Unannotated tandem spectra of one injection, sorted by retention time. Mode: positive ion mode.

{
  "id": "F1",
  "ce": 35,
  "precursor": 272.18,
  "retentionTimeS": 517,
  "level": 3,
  "mz_array": [126.9498, 155.0999, 182.2716, 184.2663, 185.1621, 198.1232, 201.0694, 203.1255, 236.1698, 254.2906, 255.3483],
  "intensity_array": [41, 81, 84, 81, 999, 58, 146, 499, 55, 389, 97]
}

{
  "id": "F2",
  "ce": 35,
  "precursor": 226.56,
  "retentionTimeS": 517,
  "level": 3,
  "mz_array": [208.6671, 217.6161],
  "intensity_array": [48, 999]
}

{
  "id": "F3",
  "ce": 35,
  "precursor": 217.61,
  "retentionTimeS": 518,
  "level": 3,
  "mz_array": [97.9551, 117.8010, 126.8835, 142.6577, 143.7419, 145.5411, 151.6556, 157.5531, 175.9722, 184.6568, 187.2018, 189.1983, 190.3426, 193.5266, 198.1591, 208.6956],
  "intensity_array": [155, 25, 32, 98, 70, 30, 110, 134, 652, 118, 72, 76, 230, 58, 61, 999]
}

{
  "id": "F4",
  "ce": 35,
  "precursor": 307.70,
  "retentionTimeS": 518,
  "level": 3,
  "mz_array": [217.6339, 226.6488, 271.8631, 280.7266, 289.7645, 298.6783],
  "intensity_array": [69, 24, 22, 52, 101, 999]
}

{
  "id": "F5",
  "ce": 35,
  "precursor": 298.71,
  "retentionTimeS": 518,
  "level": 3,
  "mz_array": [126.8654, 144.9424, 162.8691, 176.1221, 190.6526, 214.0912, 217.7390, 253.1329, 259.1354, 265.6705, 280.7012, 283.6259, 289.7528],
  "intensity_array": [40, 88, 37, 28, 38, 100, 147, 23, 30, 146, 472, 26, 999]
}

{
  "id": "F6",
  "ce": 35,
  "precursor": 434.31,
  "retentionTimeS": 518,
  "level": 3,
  "mz_array": [198.2065, 201.1599, 214.1805, 216.0343, 227.0177, 229.4715, 230.2730, 232.1874, 234.2272, 243.1389, 255.1332, 257.2933, 259.2618, 262.7491, 272.0455, 289.2927, 290.2755, 296.3069, 302.2538, 308.0181, 314.2867, 318.2559, 320.1262, 328.2983, 329.3132, 344.3333, 345.7853, 346.5841, 347.3743, 360.3923, 363.1292, 365.3327, 380.3243, 386.4318, 398.3831, 416.3489],
  "intensity_array": [50, 251, 87, 46, 47, 31, 29, 999, 99, 43, 43, 69, 29, 39, 90, 95, 31, 46, 30, 33, 115, 463, 30, 71, 151, 115, 65, 147, 459, 38, 114, 77, 62, 75, 491, 952]
}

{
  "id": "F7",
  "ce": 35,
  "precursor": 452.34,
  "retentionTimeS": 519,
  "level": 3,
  "mz_array": [148.0516, 200.9985, 216.2702, 232.2595, 234.2712, 237.4240, 273.4463, 290.2229, 291.2471, 315.3181, 333.4318, 347.2719, 398.0414, 399.3741, 416.3902, 417.0900, 434.3673, 435.4362, 436.6124],
  "intensity_array": [76, 59, 22, 203, 125, 27, 67, 142, 61, 48, 27, 46, 58, 75, 125, 59, 999, 92, 35]
}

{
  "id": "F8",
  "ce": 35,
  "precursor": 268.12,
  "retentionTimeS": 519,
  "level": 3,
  "mz_array": [184.0342, 196.1791, 212.0894, 252.1297],
  "intensity_array": [63, 55, 999, 90]
}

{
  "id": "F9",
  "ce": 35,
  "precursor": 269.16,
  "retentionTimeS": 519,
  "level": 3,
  "mz_array": [183.9859, 212.1147, 213.0636, 253.3186],
  "intensity_array": [25, 238, 999, 145]
}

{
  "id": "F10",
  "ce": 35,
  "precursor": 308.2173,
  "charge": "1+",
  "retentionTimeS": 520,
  "mz_array": [112.0501, 119.0850, 128.9743, 146.1783, 152.9334, 170.1889, 185.1329, 188.2047, 203.0475, 216.1705, 219.2451, 221.1409, 234.1709, 239.1161, 254.2983, 272.1600, 290.2971, 291.2377, 298.8170],
  "intensity_array": [26, 22, 69, 40, 20, 81, 110, 120, 190, 90, 26, 60, 167, 144, 82, 770, 999, 82, 61]
}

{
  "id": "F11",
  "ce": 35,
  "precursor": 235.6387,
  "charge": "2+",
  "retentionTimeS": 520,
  "mz_array": [179.0398, 217.5981, 226.6070, 308.2482],
  "intensity_array": [32, 114, 999, 25]
}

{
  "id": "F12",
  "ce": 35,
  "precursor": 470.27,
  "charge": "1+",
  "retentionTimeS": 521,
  "mz_array": [197.8056, 215.1449, 216.1896, 217.1851, 232.1398, 233.1407, 234.0731, 235.1082, 278.3406, 279.2311, 289.2271, 291.2875, 292.2826, 308.3828, 309.2263, 315.2608, 329.1828, 332.2784, 333.3241, 344.2006, 345.3434, 347.2561, 350.3140, 363.3793, 366.1993, 381.2628, 393.2671, 416.3816, 417.2809, 434.3856, 435.4044, 450.4596, 452.2678, 453.3166, 454.2770, 458.6681],
  "intensity_array": [41, 51, 88, 52, 291, 180, 145, 88, 61, 42, 32, 91, 72, 134, 128, 57, 37, 187, 270, 59, 46, 31, 152, 90, 38, 58, 38, 85, 230, 521, 999, 82, 458, 799, 42, 56]
}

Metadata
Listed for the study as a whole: food metagenome, blank sample
Instrument: LTQ-FT (Thermo Fisher Scientific)
Sample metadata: food: Honey; organism: food metagenome
Dataset: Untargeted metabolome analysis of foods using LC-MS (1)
